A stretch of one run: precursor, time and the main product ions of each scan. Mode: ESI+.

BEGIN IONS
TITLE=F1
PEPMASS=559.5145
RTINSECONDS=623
123.0163 5
163.0514 4
181.0680 7
193.1031 4
199.0628 3
211.0812 6
237.1223 4
268.1086 4
291.2131 4
299.1615 4
327.1696 4
344.1429 4
557.2947 13
557.3441 8
557.4243 7
557.4852 8
557.5772 6
559.5156 100
END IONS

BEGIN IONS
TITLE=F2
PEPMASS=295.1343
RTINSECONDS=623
83.0549 43
90.9471 76
123.0171 39
125.0012 23
158.9465 47
163.0522 23
177.0706 24
179.0474 35
181.0320 27
195.0799 24
217.1110 33
226.9311 31
232.0475 25
235.1116 48
237.0461 26
237.0973 75
293.1225 100
293.1600 85
END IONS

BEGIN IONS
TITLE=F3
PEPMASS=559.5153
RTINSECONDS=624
79.9937 4
111.9877 4
123.0162 12
130.9832 4
195.0777 6
237.0556 4
293.1563 5
312.2895 5
317.1168 4
380.0953 4
391.1985 6
434.2191 4
490.9497 4
512.3643 4
555.5668 5
557.2828 10
557.3866 4
559.5125 100
END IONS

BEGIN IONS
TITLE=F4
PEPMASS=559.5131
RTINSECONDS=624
79.9915 4
123.0148 6
137.0349 7
178.0706 4
195.0816 4
227.1168 5
237.0895 6
268.1117 4
271.1005 4
347.2834 4
476.3251 4
556.2823 8
556.5750 4
557.2571 9
557.3098 9
557.3496 8
557.4188 4
559.5173 100
END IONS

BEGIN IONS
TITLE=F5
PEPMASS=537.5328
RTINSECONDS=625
123.0554 19
237.0907 23
279.1332 14
281.2794 19
282.2649 100
284.2834 16
284.3230 19
299.2900 14
300.2937 16
307.1383 14
310.1231 13
351.1470 12
514.2922 12
534.5874 34
535.2146 16
535.2857 25
535.5941 15
537.5375 36
END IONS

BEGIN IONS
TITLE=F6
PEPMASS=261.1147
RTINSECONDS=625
123.0885 4
134.9297 2
137.0748 3
138.0755 5
142.9869 3
158.9412 3
163.0726 5
164.0859 5
169.0625 4
178.1038 6
203.0478 4
203.1224 4
230.2501 4
261.1172 100
END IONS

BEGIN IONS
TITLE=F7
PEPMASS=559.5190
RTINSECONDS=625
101.0426 4
122.0680 4
123.0167 6
170.9405 6
195.0778 4
207.1166 5
271.0796 4
288.1183 4
313.0938 4
362.1839 4
489.0169 4
495.2440 7
556.2978 5
557.2238 6
557.2979 14
557.3712 4
557.4476 8
559.5134 100
END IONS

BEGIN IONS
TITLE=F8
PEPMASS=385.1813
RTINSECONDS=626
83.0300 8
97.0364 10
122.0408 8
123.0179 23
179.0840 23
197.0608 16
216.9041 10
253.0907 19
256.1083 9
280.0755 9
295.1494 11
304.9798 9
319.0894 8
370.2212 10
383.1597 51
383.2005 32
383.2685 23
385.1798 100
END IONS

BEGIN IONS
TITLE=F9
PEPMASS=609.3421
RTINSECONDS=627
124.0207 2
181.0618 3
195.0798 2
223.0788 3
235.1077 2
251.1146 3
309.1505 3
323.1693 2
334.1178 2
351.1763 2
359.2225 3
367.2017 2
442.7896 2
465.2395 2
562.4033 2
607.3281 6
607.3929 4
609.3383 100
END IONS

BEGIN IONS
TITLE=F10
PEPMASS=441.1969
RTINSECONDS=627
117.0644 16
137.0314 28
151.0932 18
179.0849 16
185.0158 16
191.0894 17
193.0665 20
209.1263 17
231.0746 16
237.1012 31
239.0683 20
255.1080 31
304.9608 16
311.1354 22
369.1759 20
395.2358 19
439.1845 83
439.2257 100
END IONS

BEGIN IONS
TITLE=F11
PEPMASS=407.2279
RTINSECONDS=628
124.9959 21
134.0498 28
165.0274 23
193.0708 23
195.0741 22
237.0975 27
289.1287 36
291.1142 41
295.1442 21
305.1387 21
339.1485 37
347.1714 21
347.2014 20
349.1859 31
351.1684 28
405.1732 100
405.2115 91
405.2605 46
END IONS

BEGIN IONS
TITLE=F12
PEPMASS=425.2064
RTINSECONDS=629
123.0149 14
164.0611 14
178.0725 11
181.0607 11
195.0814 16
211.0738 14
221.0984 16
223.0802 15
237.0944 15
238.0949 13
277.1302 19
279.1454 16
295.1513 11
323.1853 11
351.1717 15
423.1941 88
423.2340 37
425.2081 100
END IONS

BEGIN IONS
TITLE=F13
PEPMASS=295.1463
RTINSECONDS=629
90.9466 63
111.0893 19
123.0139 31
158.9445 48
179.0493 26
181.0633 39
181.1747 20
193.1179 20
195.0798 66
223.0823 19
234.1322 19
235.0505 18
237.0957 100
254.2679 23
277.1167 24
293.1244 52
293.1612 27
293.1959 18
END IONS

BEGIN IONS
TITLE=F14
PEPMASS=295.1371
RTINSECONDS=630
90.9474 21
123.0171 8
136.9951 5
139.0126 4
155.0496 4
158.9422 17
172.1087 4
179.0484 6
193.0654 7
195.0809 5
213.9646 4
224.9488 4
226.9357 9
235.1165 6
237.0938 27
293.1261 8
293.1670 12
295.1407 100
END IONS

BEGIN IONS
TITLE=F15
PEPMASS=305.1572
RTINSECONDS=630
105.0409 36
121.0776 47
140.0569 42
146.9738 36
191.0484 36
201.0689 37
212.2174 60
219.1216 35
238.0574 41
239.1818 44
245.0437 47
245.1791 36
247.0667 46
265.1248 51
268.2838 53
285.2945 56
303.1234 48
303.1870 100
END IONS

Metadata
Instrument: maXis
Sample: run type: blank
Dataset: 20200205 FecalKit LCMS Evaluation
Tags: fecal, swabs
